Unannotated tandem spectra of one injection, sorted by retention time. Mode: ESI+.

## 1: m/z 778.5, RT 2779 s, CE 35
(315.5;0.14)
(500.3;1.00)
(518.5;0.82)
(519.6;0.26)
(527.4;0.17)
(546.7;0.20)
(595.4;0.21)
(605.4;0.41)
(616.8;0.36)
(719.3;0.48)
(724.7;0.15)
(735.0;0.23)
(742.2;0.19)
(759.4;0.26)

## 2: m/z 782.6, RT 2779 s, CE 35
(337.3;0.37)
(398.1;0.36)
(457.1;0.32)
(502.4;0.43)
(518.4;0.39)
(520.4;0.75)
(610.5;0.49)
(649.3;0.33)
(652.6;0.58)
(708.2;0.28)
(732.6;1.00)
(736.1;0.44)
(758.9;0.41)
(764.6;0.88)

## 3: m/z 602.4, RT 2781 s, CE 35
(203.3;0.05)
(221.2;0.20)
(222.3;0.11)
(287.3;0.07)
(301.4;0.07)
(393.2;0.08)
(394.3;0.13)
(491.3;0.07)
(492.4;0.16)
(509.5;0.08)
(510.4;0.31)
(566.4;0.16)
(583.5;0.20)
(584.4;1.00)

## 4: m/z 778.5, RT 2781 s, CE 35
(312.6;0.21)
(410.5;0.20)
(427.2;0.19)
(500.3;1.00)
(518.1;0.53)
(518.8;0.20)
(575.7;0.29)
(585.6;0.20)
(606.1;0.23)
(619.4;0.22)
(637.6;0.20)
(642.2;0.29)
(742.5;0.29)
(760.4;0.33)

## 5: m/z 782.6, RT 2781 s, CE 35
(269.6;0.26)
(453.5;0.22)
(500.3;0.63)
(502.5;0.38)
(504.6;0.26)
(518.4;0.23)
(520.4;0.22)
(522.3;0.21)
(553.3;1.00)
(556.0;0.23)
(641.5;0.19)
(693.8;0.51)
(707.6;0.21)
(750.3;0.20)

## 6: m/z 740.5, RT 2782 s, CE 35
(599.5;1.00)

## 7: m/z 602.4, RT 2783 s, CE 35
(221.2;0.20)
(222.3;0.09)
(287.3;0.06)
(301.2;0.05)
(302.3;0.05)
(393.3;0.07)
(394.3;0.11)
(491.4;0.07)
(492.3;0.15)
(509.3;0.11)
(510.4;0.25)
(566.4;0.13)
(583.3;0.24)
(584.3;1.00)

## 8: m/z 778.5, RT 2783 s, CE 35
(300.2;0.20)
(315.6;0.24)
(377.0;0.23)
(400.0;0.29)
(454.1;0.22)
(500.2;1.00)
(504.0;0.17)
(518.2;0.94)
(584.5;0.37)
(632.2;0.20)
(637.3;0.46)
(662.1;0.28)
(681.5;0.37)
(761.6;0.21)

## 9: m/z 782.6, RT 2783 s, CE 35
(287.2;0.29)
(502.4;0.53)
(520.6;0.45)
(553.4;1.00)
(558.9;0.64)
(589.5;0.26)
(595.3;0.32)
(604.7;0.31)
(632.5;0.27)
(635.1;0.39)
(640.7;0.49)
(641.4;0.61)
(763.7;0.38)
(764.3;0.64)

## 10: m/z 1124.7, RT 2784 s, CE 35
(864.5;0.02)
(995.6;0.07)
(1038.6;0.04)
(1065.8;0.20)
(1066.6;1.00)
(1096.6;0.04)
(1106.0;0.04)
(1106.7;0.26)

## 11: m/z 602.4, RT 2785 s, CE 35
(203.3;0.04)
(221.2;0.17)
(222.3;0.11)
(286.4;0.04)
(301.2;0.06)
(376.3;0.04)
(393.3;0.04)
(394.3;0.13)
(491.7;0.06)
(492.5;0.16)
(509.3;0.06)
(510.3;0.27)
(566.3;0.10)
(584.3;1.00)

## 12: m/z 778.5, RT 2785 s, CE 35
(257.2;0.19)
(339.4;0.14)
(357.0;0.14)
(477.5;0.13)
(500.3;0.76)
(502.3;0.13)
(518.2;1.00)
(553.3;0.25)
(595.0;0.20)
(637.6;0.12)
(728.5;0.16)
(735.1;0.14)
(747.3;0.15)
(760.8;0.14)

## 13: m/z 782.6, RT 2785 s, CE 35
(451.2;0.28)
(456.0;0.36)
(500.1;0.94)
(502.2;0.83)
(504.3;0.66)
(518.5;0.58)
(520.5;0.24)
(522.3;0.37)
(523.2;0.23)
(641.4;1.00)
(684.3;0.31)
(762.4;0.32)
(763.6;0.59)
(764.3;0.43)

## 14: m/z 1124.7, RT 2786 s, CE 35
(995.8;0.06)
(1038.7;0.03)
(1066.5;1.00)
(1096.7;0.03)
(1106.7;0.21)

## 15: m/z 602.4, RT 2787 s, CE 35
(209.3;0.08)
(221.0;0.24)
(222.1;0.12)
(287.4;0.07)
(301.3;0.10)
(393.3;0.08)
(394.3;0.17)
(491.5;0.08)
(492.4;0.34)
(509.3;0.14)
(510.4;0.45)
(566.3;0.26)
(583.8;0.38)
(584.5;1.00)

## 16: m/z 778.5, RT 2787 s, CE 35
(313.6;0.28)
(412.0;0.55)
(455.2;0.25)
(488.4;0.16)
(496.2;0.16)
(500.3;0.72)
(504.8;0.25)
(518.5;1.00)
(637.6;0.25)
(666.7;0.17)
(685.9;0.42)
(704.1;0.48)
(735.0;0.29)
(760.5;0.33)

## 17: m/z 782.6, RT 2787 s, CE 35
(313.9;0.34)
(500.1;0.51)
(502.2;0.59)
(518.5;0.73)
(520.5;0.36)
(522.2;0.29)
(582.3;0.44)
(617.6;0.32)
(641.3;1.00)
(663.3;0.24)
(684.7;0.33)
(739.3;0.25)
(763.9;0.68)
(764.5;0.40)

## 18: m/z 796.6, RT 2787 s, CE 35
(337.4;0.12)
(405.5;0.06)
(449.4;0.08)
(500.5;0.07)
(599.3;0.19)
(606.4;0.07)
(616.8;0.13)
(617.5;1.00)
(653.4;0.09)
(655.7;0.10)
(663.8;0.08)
(761.3;0.15)
(777.8;0.09)
(781.0;0.07)

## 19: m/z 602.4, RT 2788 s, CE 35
(221.2;0.20)
(222.3;0.11)
(287.2;0.09)
(301.3;0.07)
(376.3;0.06)
(393.2;0.10)
(394.4;0.15)
(491.3;0.08)
(492.3;0.25)
(509.2;0.13)
(510.3;0.32)
(566.4;0.14)
(583.5;0.34)
(584.4;1.00)

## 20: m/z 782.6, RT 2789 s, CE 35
(385.2;0.40)
(393.3;0.15)
(500.3;0.21)
(502.5;1.00)
(504.5;0.24)
(518.2;0.17)
(522.2;0.18)
(553.6;0.31)
(599.6;0.14)
(623.3;0.20)
(641.4;0.49)
(708.4;0.17)
(746.5;0.17)
(764.5;0.51)

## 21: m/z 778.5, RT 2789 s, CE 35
(291.2;0.15)
(500.4;1.00)
(518.3;0.29)
(595.3;0.15)
(616.3;0.21)
(619.6;0.18)
(637.5;0.28)
(657.7;0.15)
(668.7;0.23)
(687.4;0.23)
(715.4;0.27)
(719.6;0.36)
(735.4;0.58)
(760.1;0.19)

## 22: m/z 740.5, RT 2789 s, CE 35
(599.5;1.00)

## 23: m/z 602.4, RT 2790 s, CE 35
(203.0;0.06)
(221.2;0.20)
(222.1;0.11)
(301.2;0.09)
(302.2;0.07)
(393.2;0.12)
(394.3;0.11)
(491.2;0.10)
(492.4;0.20)
(509.4;0.15)
(510.3;0.36)
(566.5;0.12)
(583.3;0.35)
(584.3;1.00)

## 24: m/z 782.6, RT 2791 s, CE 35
(313.6;0.26)
(384.9;0.28)
(500.5;0.52)
(504.8;0.26)
(518.5;0.21)
(520.4;0.22)
(602.7;0.21)
(641.3;1.00)
(641.9;0.24)
(672.4;0.43)
(676.5;0.26)
(707.9;0.26)
(759.4;0.32)
(764.0;0.28)

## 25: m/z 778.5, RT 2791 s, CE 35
(281.4;0.22)
(348.0;0.21)
(477.7;0.18)
(500.4;1.00)
(515.9;0.25)
(518.2;0.29)
(585.5;0.21)
(615.3;0.22)
(636.9;0.29)
(637.5;0.22)
(680.2;0.22)
(684.4;0.24)
(759.5;0.23)
(760.5;0.52)

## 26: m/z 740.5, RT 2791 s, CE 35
(599.4;1.00)

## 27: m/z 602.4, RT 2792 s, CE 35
(181.2;0.05)
(207.2;0.06)
(209.3;0.07)
(221.2;0.24)
(222.3;0.10)
(393.2;0.16)
(394.3;0.10)
(491.3;0.08)
(492.3;0.20)
(509.4;0.17)
(510.3;0.29)
(566.5;0.16)
(583.3;0.32)
(584.4;1.00)

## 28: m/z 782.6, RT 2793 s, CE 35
(452.2;0.49)
(502.3;0.67)
(520.4;0.98)
(558.9;0.52)
(571.5;0.54)
(578.1;0.51)
(585.6;0.50)
(599.5;0.83)
(640.5;0.48)
(641.5;0.73)
(701.6;0.62)
(708.3;1.00)
(759.5;0.57)
(764.5;0.61)

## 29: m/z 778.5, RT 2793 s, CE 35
(317.4;0.13)
(436.5;0.09)
(453.2;0.10)
(487.7;0.23)
(500.3;0.40)
(518.3;1.00)
(567.3;0.15)
(570.2;0.12)
(585.7;0.13)
(595.8;0.17)
(627.3;0.39)
(704.5;0.28)
(734.0;0.18)
(742.3;0.15)

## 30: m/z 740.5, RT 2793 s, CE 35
(599.5;1.00)

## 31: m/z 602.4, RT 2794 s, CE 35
(221.3;0.17)
(222.3;0.11)
(287.3;0.05)
(301.3;0.04)
(302.3;0.04)
(393.3;0.08)
(394.3;0.09)
(436.3;0.05)
(492.4;0.20)
(509.4;0.08)
(510.4;0.29)
(528.1;0.05)
(566.3;0.16)
(584.3;1.00)

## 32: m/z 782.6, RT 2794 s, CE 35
(331.7;0.35)
(385.2;0.66)
(417.8;0.72)
(443.5;0.30)
(500.4;0.31)
(504.6;0.91)
(518.4;0.40)
(520.1;0.38)
(607.9;1.00)
(632.3;0.33)
(641.5;0.28)
(672.5;0.57)
(764.3;0.39)
(773.0;0.39)

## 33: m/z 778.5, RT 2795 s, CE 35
(291.9;0.48)
(437.6;0.32)
(476.4;0.24)
(494.4;0.48)
(500.0;1.00)
(518.3;0.59)
(585.7;0.46)
(595.5;0.25)
(624.7;0.28)
(637.2;0.25)
(656.6;0.26)
(719.4;0.61)
(735.2;0.57)
(754.9;0.48)

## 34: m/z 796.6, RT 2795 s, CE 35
(337.3;0.14)
(339.2;0.06)
(476.1;0.08)
(500.3;0.05)
(533.5;0.07)
(547.9;0.10)
(556.1;0.05)
(599.4;0.12)
(617.5;1.00)
(623.6;0.10)
(655.2;0.12)
(760.7;0.05)
(780.9;0.09)
(781.6;0.06)

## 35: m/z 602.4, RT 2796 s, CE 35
(207.3;0.07)
(221.3;0.20)
(222.2;0.11)
(301.3;0.09)
(393.3;0.13)
(394.3;0.13)
(421.2;0.05)
(491.4;0.09)
(492.4;0.25)
(509.3;0.12)
(510.5;0.24)
(566.3;0.10)
(583.5;0.32)
(584.5;1.00)

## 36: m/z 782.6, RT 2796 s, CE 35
(249.0;0.28)
(424.5;0.33)
(500.3;0.42)
(504.3;0.73)
(518.3;0.31)
(541.1;0.38)
(573.6;0.44)
(589.4;0.59)
(629.7;0.48)
(639.0;0.35)
(641.2;1.00)
(697.3;0.28)
(764.2;0.43)
(764.9;0.36)

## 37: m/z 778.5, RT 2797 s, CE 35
(471.2;0.16)
(496.4;0.21)
(500.3;1.00)
(501.3;0.17)
(518.2;0.54)
(522.2;0.25)
(527.4;0.22)
(553.9;0.45)
(598.4;0.16)
(601.7;0.27)
(704.0;0.23)
(713.8;0.16)
(735.4;0.21)
(742.0;0.40)

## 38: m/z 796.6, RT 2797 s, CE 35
(339.3;0.16)
(487.1;0.12)
(500.0;0.45)
(503.4;0.14)
(518.4;0.14)
(554.2;0.28)
(599.5;0.81)
(617.0;0.35)
(617.6;1.00)
(652.6;0.20)
(676.6;0.17)
(725.0;0.15)
(761.2;0.19)
(778.5;0.16)

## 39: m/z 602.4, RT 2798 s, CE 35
(207.3;0.05)
(221.2;0.19)
(222.1;0.09)
(301.4;0.05)
(376.4;0.09)
(393.1;0.06)
(394.2;0.09)
(491.0;0.05)
(492.3;0.21)
(509.2;0.04)
(510.3;0.35)
(566.3;0.13)
(583.8;0.30)
(584.5;1.00)

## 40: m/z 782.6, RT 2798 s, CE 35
(319.6;0.13)
(410.3;0.10)
(444.0;0.18)
(451.4;0.19)
(452.6;0.06)
(500.4;1.00)
(517.7;0.19)
(538.7;0.14)
(620.3;0.13)
(641.1;0.51)
(722.9;0.55)
(728.6;0.09)

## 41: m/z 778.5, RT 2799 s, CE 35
(407.6;0.16)
(440.5;0.36)
(456.3;0.25)
(500.3;0.69)
(518.2;1.00)
(543.9;0.16)
(575.7;0.19)
(599.4;0.22)
(714.3;0.40)
(717.7;0.25)
(719.3;0.31)
(735.3;0.42)
(759.6;0.87)
(760.4;0.56)

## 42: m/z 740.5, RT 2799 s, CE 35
(599.4;1.00)

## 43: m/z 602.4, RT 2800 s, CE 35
(209.2;0.06)
(221.3;0.18)
(222.3;0.08)
(285.5;0.05)
(287.0;0.07)
(393.4;0.09)
(394.3;0.11)
(491.3;0.10)
(492.4;0.24)
(509.2;0.11)
(510.3;0.28)
(566.3;0.14)
(583.3;0.22)
(584.4;1.00)

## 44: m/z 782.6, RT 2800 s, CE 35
(464.2;0.71)
(502.2;0.31)
(504.3;1.00)
(516.2;0.30)
(520.3;0.58)
(558.9;0.51)
(569.1;0.48)
(589.6;0.45)
(597.4;0.42)
(640.5;0.34)
(641.6;0.68)
(685.4;0.27)
(721.3;0.39)
(725.5;0.35)

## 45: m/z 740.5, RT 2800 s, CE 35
(599.4;1.00)

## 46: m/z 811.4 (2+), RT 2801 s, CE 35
(666.1;0.10)
(680.2;0.41)
(681.0;0.12)
(722.9;0.15)
(728.0;0.05)
(736.9;1.00)
(788.5;0.22)
(793.7;0.08)
(1065.4;0.04)
(1066.4;0.05)
(1164.5;0.07)
(1165.5;0.15)
(1221.7;0.04)
(1222.5;0.07)

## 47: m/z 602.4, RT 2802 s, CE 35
(221.2;0.15)
(222.2;0.07)
(286.2;0.05)
(287.3;0.06)
(301.2;0.06)
(393.3;0.08)
(394.3;0.08)
(491.4;0.05)
(492.4;0.21)
(509.3;0.06)
(510.4;0.28)
(566.4;0.15)
(583.3;0.12)
(584.4;1.00)

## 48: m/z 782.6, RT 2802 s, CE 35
(275.2;0.20)
(500.3;0.21)
(502.6;1.00)
(504.4;0.26)
(518.3;0.23)
(520.6;0.45)
(522.4;0.28)
(589.6;0.21)
(616.7;0.28)
(641.5;0.33)
(707.8;0.18)
(736.0;0.16)
(764.7;0.33)
(770.2;0.41)

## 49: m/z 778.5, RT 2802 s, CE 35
(239.5;0.24)
(500.2;0.67)
(518.2;1.00)
(585.7;0.56)
(654.2;0.19)
(671.9;0.15)
(681.7;0.13)
(685.6;0.18)
(718.4;0.26)
(731.2;0.24)
(735.3;0.23)
(743.3;0.19)
(760.5;0.36)
(761.2;0.14)

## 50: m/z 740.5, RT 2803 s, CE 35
(599.4;1.00)

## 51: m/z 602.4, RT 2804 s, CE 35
(207.1;0.06)
(221.2;0.21)
(222.2;0.07)
(301.2;0.08)
(393.3;0.07)
(394.4;0.10)
(422.3;0.07)
(491.2;0.07)
(492.4;0.16)
(509.3;0.10)
(510.4;0.27)
(566.3;0.18)
(583.4;0.23)
(584.4;1.00)

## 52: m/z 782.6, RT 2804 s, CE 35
(476.3;0.16)
(500.4;0.16)
(502.5;0.16)
(504.7;0.33)
(518.4;0.45)
(520.2;0.20)
(576.6;0.32)
(599.7;0.29)
(640.3;0.26)
(641.6;1.00)
(708.7;0.13)
(717.9;0.13)
(736.2;0.34)
(763.8;0.13)

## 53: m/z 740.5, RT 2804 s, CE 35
(599.4;1.00)

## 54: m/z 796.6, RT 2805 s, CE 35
(337.4;0.09)
(361.2;0.08)
(502.3;0.04)
(518.3;0.05)
(519.4;0.07)
(540.2;0.04)
(547.8;0.10)
(599.3;0.25)
(617.4;1.00)
(633.2;0.05)
(642.7;0.07)
(665.5;0.08)
(769.3;0.06)
(778.3;0.04)

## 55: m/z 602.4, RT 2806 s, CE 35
(221.3;0.22)
(222.3;0.09)
(301.2;0.08)
(302.2;0.06)
(375.3;0.06)
(393.4;0.10)
(394.4;0.13)
(491.4;0.07)
(492.5;0.21)
(509.4;0.11)
(510.4;0.26)
(566.3;0.16)
(583.5;0.33)
(584.5;1.00)

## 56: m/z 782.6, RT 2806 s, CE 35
(385.3;0.34)
(445.7;0.27)
(500.3;0.37)
(502.3;0.68)
(504.4;1.00)
(520.5;0.46)
(589.3;0.49)
(618.9;0.79)
(619.7;0.28)
(644.9;0.39)
(707.8;0.80)
(714.5;0.35)
(719.2;0.54)
(764.3;0.53)

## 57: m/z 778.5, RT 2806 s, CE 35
(334.7;0.14)
(335.6;0.13)
(337.5;0.13)
(493.5;0.17)
(500.3;1.00)
(518.4;0.33)
(567.7;0.18)
(595.2;0.37)
(637.2;0.25)
(711.2;0.19)
(719.1;0.19)
(734.3;0.13)
(747.8;0.43)
(759.7;0.28)

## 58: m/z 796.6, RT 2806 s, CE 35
(337.5;0.05)
(339.4;0.04)
(373.1;0.05)
(476.4;0.06)
(505.4;0.06)
(518.2;0.06)
(548.3;0.15)
(599.4;0.26)
(616.8;0.06)
(617.5;1.00)
(655.6;0.06)
(738.0;0.06)
(761.4;0.11)
(778.5;0.23)

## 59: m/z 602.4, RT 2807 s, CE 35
(221.2;0.27)
(222.2;0.11)
(287.3;0.07)
(301.3;0.10)
(375.2;0.07)
(393.3;0.10)
(394.4;0.12)
(491.3;0.10)
(492.3;0.22)
(509.1;0.13)
(510.4;0.29)
(566.3;0.16)
(583.4;0.46)
(584.4;1.00)

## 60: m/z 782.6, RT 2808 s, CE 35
(453.2;0.23)
(469.2;0.23)
(500.2;1.00)
(518.1;0.45)
(520.3;0.40)
(522.1;0.30)
(589.4;0.33)
(599.5;0.29)
(639.0;0.27)
(640.9;0.57)
(641.5;0.42)
(710.8;0.35)
(725.5;0.25)
(750.7;0.30)

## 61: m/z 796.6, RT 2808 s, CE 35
(337.3;0.13)
(447.6;0.08)
(505.2;0.20)
(519.5;0.06)
(533.4;0.07)
(545.5;0.09)
(599.4;0.26)
(617.5;1.00)
(646.7;0.08)
(655.7;0.10)
(732.2;0.09)
(761.5;0.11)
(777.9;0.16)
(778.5;0.26)

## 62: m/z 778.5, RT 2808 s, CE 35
(307.2;0.44)
(355.4;0.19)
(387.3;0.23)
(500.5;0.40)
(518.3;1.00)
(527.3;0.16)
(585.2;0.36)
(637.3;0.60)
(685.9;0.17)
(719.3;0.32)
(735.3;0.84)
(742.3;0.21)
(759.6;0.39)
(760.2;0.49)

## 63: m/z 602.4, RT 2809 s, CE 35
(209.3;0.07)
(221.2;0.18)
(222.3;0.09)
(287.3;0.06)
(301.3;0.07)
(393.1;0.10)
(394.3;0.10)
(422.2;0.07)
(492.4;0.23)
(509.2;0.15)
(510.3;0.28)
(566.4;0.18)
(583.6;0.34)
(584.4;1.00)

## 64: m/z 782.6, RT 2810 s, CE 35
(452.1;0.57)
(500.3;1.00)
(502.4;0.51)
(504.3;0.57)
(520.3;0.41)
(554.5;0.38)
(599.3;0.37)
(620.1;0.35)
(641.2;0.95)
(725.7;0.51)
(736.0;0.42)
(737.6;0.61)
(763.4;0.58)
(764.5;0.43)

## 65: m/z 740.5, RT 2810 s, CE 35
(599.4;1.00)

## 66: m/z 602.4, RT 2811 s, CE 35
(221.2;0.18)
(222.2;0.11)
(287.3;0.07)
(301.2;0.06)
(302.4;0.06)
(393.2;0.11)
(394.3;0.16)
(491.5;0.10)
(492.4;0.24)
(509.3;0.11)
(510.4;0.33)
(566.4;0.12)
(583.5;0.34)
(584.4;1.00)

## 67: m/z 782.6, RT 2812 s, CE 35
(499.3;0.23)
(500.3;0.70)
(503.4;0.38)
(504.4;1.00)
(518.3;0.40)
(553.4;0.28)
(571.4;0.22)
(623.6;0.36)
(641.5;0.29)
(684.6;0.28)
(709.6;0.22)
(718.8;0.33)
(763.8;0.41)
(765.0;0.55)

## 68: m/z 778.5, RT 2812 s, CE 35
(261.2;0.22)
(339.4;0.10)
(418.3;0.16)
(425.3;0.09)
(500.4;1.00)
(508.4;0.13)
(518.3;0.47)
(553.8;0.17)
(585.5;0.20)
(711.4;0.16)
(719.3;0.10)
(723.5;0.12)
(735.5;0.15)
(760.2;0.39)

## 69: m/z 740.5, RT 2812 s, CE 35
(599.4;1.00)

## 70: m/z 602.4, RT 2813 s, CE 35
(221.2;0.17)
(222.3;0.11)
(302.3;0.05)
(376.4;0.06)
(392.5;0.06)
(393.2;0.06)
(394.3;0.14)
(491.2;0.07)
(492.3;0.23)
(509.6;0.12)
(510.3;0.31)
(566.3;0.14)
(583.5;0.28)
(584.3;1.00)

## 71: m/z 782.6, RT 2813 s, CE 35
(500.4;0.47)
(502.3;0.56)
(504.4;1.00)
(507.0;0.38)
(520.4;0.52)
(522.3;0.75)
(589.7;0.34)
(620.3;0.44)
(640.7;0.37)
(656.2;0.53)
(684.6;0.36)
(708.5;0.69)
(763.8;0.57)
(764.8;0.33)

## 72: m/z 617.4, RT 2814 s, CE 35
(221.1;0.07)
(331.3;0.05)
(391.3;0.05)
(431.4;0.08)
(491.3;0.06)
(505.3;0.05)
(507.3;0.04)
(519.6;0.04)
(525.4;0.15)
(533.5;0.05)
(543.4;0.12)
(559.3;0.05)
(581.4;0.07)
(599.4;1.00)

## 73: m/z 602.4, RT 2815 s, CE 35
(207.3;0.08)
(221.1;0.23)
(222.2;0.09)
(287.3;0.08)
(301.4;0.08)
(393.2;0.09)
(394.3;0.12)
(491.3;0.11)
(492.3;0.18)
(509.2;0.08)
(510.3;0.20)
(566.4;0.14)
(583.5;0.38)
(584.5;1.00)

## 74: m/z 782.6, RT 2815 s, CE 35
(502.3;0.71)
(504.4;1.00)
(507.3;0.24)
(518.3;0.50)
(522.4;0.25)
(571.5;0.34)
(589.6;0.83)
(599.3;0.33)
(617.0;0.26)
(641.2;0.74)
(658.0;0.27)
(699.2;0.26)
(720.1;0.24)
(764.5;0.80)

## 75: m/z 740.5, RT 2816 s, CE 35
(599.4;1.00)

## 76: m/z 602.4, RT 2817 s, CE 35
(207.3;0.04)
(221.1;0.18)
(222.2;0.08)
(287.3;0.06)
(301.3;0.07)
(302.3;0.04)
(376.5;0.04)
(392.9;0.05)
(394.2;0.13)
(491.4;0.06)
(492.4;0.18)
(510.2;0.30)
(566.3;0.18)
(584.2;1.00)

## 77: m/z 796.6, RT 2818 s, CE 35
(345.5;0.07)
(471.2;0.08)
(505.3;0.20)
(533.6;0.07)
(549.0;0.08)
(557.7;0.08)
(599.5;0.34)
(617.4;1.00)
(653.9;0.07)
(655.3;0.06)
(703.9;0.07)
(750.6;0.17)
(761.5;0.09)
(778.4;0.21)

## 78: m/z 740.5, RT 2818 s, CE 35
(599.4;1.00)

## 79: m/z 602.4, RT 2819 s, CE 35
(221.1;0.15)
(222.3;0.09)
(301.3;0.05)
(302.3;0.06)
(393.4;0.07)
(394.4;0.06)
(426.3;0.06)
(491.5;0.07)
(492.4;0.16)
(509.2;0.08)
(510.4;0.24)
(566.4;0.12)
(583.3;0.11)
(584.4;1.00)

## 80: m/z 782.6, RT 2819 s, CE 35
(273.4;0.25)
(336.5;0.26)
(410.4;0.44)
(500.4;1.00)
(502.2;0.34)
(518.4;0.74)
(555.2;0.25)
(589.4;0.97)
(641.5;0.60)
(653.3;0.28)
(683.6;0.67)
(704.5;0.26)
(722.0;0.31)
(736.2;0.43)

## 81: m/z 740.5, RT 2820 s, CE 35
(599.4;1.00)

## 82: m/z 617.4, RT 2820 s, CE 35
(221.2;0.06)
(275.3;0.04)
(335.3;0.04)
(337.3;0.06)
(391.3;0.04)
(431.4;0.10)
(505.5;0.05)
(507.5;0.04)
(519.5;0.04)
(525.4;0.15)
(533.3;0.06)
(543.5;0.14)
(581.3;0.07)
(599.4;1.00)

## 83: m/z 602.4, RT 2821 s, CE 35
(209.2;0.08)
(221.2;0.26)
(222.2;0.10)
(301.3;0.07)
(393.3;0.12)
(394.3;0.13)
(491.3;0.10)
(492.4;0.19)
(509.3;0.16)
(510.4;0.24)
(565.3;0.07)
(566.4;0.20)
(583.5;0.49)
(584.4;1.00)

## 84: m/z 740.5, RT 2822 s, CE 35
(599.4;1.00)

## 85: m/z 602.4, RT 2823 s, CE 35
(207.2;0.05)
(209.3;0.05)
(221.1;0.21)
(222.3;0.10)
(393.3;0.11)
(394.4;0.12)
(421.3;0.06)
(491.3;0.11)
(492.4;0.16)
(509.3;0.13)
(510.4;0.32)
(566.5;0.12)
(583.4;0.34)
(584.3;1.00)

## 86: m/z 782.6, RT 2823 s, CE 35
(355.2;0.21)
(456.2;0.19)
(472.1;0.32)
(500.3;0.34)
(502.1;0.26)
(504.5;0.38)
(518.3;0.25)
(520.4;0.29)
(522.5;0.49)
(571.4;0.30)
(589.4;1.00)
(631.8;0.24)
(641.2;0.35)
(764.1;0.28)

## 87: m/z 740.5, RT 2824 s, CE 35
(599.5;1.00)

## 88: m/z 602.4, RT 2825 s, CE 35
(203.2;0.06)
(221.2;0.27)
(222.3;0.09)
(287.3;0.10)
(393.3;0.10)
(394.3;0.15)
(491.2;0.09)
(492.3;0.21)
(509.3;0.11)
(510.3;0.28)
(565.5;0.06)
(566.5;0.14)
(583.5;0.44)
(584.4;1.00)

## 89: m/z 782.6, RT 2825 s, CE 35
(309.5;0.36)
(313.4;0.28)
(385.0;0.33)
(451.2;0.28)
(455.3;0.21)
(500.4;1.00)
(504.1;0.30)
(518.4;0.43)
(520.3;0.92)
(521.7;0.56)
(535.0;0.24)
(588.5;0.25)
(641.6;0.34)
(665.6;0.41)

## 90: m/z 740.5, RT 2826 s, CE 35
(599.5;1.00)

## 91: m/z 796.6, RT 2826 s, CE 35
(313.3;0.03)
(350.3;0.06)
(411.3;0.03)
(439.5;0.04)
(481.1;0.04)
(505.3;0.24)
(519.4;0.06)
(533.4;0.05)
(599.6;0.30)
(617.5;1.00)
(750.7;0.04)
(761.3;0.11)
(778.4;0.10)
(779.4;0.04)

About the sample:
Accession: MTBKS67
